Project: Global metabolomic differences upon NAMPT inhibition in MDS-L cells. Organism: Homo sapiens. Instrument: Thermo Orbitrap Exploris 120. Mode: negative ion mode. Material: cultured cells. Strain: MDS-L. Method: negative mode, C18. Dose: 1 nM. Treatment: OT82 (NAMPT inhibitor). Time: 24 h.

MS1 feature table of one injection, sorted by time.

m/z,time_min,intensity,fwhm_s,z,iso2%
74.025,2.50,3.4e4,1,-,-
185.045,2.50,5.0e4,5,-,-
731.436,2.50,4.5e4,3,-,-
315.182,2.50,4.1e4,2,-,-
206.960,2.50,3.9e4,3,-,-
812.545,2.50,3.8e4,2,-,-
738.508,2.50,3.8e4,2,-,-
249.078,2.50,3.7e4,4,-,-
285.135,2.50,3.3e4,3,-,-
162.866,2.50,3.2e4,2,-,-
601.523,2.50,3.1e4,2,-,-
451.325,2.50,2.9e4,2,-,-
531.390,2.50,2.8e4,2,-,-
341.270,2.51,6.6e4,2,-,-
225.796,2.51,4.5e4,4,-,-
311.981,2.51,4.4e4,5,-,-
679.500,2.51,3.4e4,1,-,-
271.228,2.51,3.9e5,2,1,-
159.942,2.51,7.3e4,4,-,-
113.989,2.51,5.8e4,35,-,-
442.266,2.51,4.3e4,5,-,-
412.171,2.51,4.3e4,2,-,-
513.355,2.51,4.1e4,5,-,-
307.189,2.51,3.9e4,2,-,-
671.351,2.51,3.5e4,6,-,-
450.359,2.51,3.1e4,1,-,-
616.356,2.51,3.0e4,2,-,-
555.482,2.51,1.5e5,4,1,-
373.297,2.51,5.5e4,16,-,-
207.012,2.51,5.1e4,1,-,-
327.254,2.51,4.4e4,2,-,-
538.377,2.51,4.4e4,1,-,-
169.087,2.51,4.4e4,2,-,-
515.282,2.51,4.3e4,13,-,-
215.129,2.51,3.9e4,2,-,-
339.236,2.51,3.0e4,1,-,-
163.040,2.52,7.0e4,5,-,-
122.024,2.52,3.5e4,3,-,-
130.931,2.52,3.0e4,3,-,-
618.485,2.52,6.8e4,7,-,-
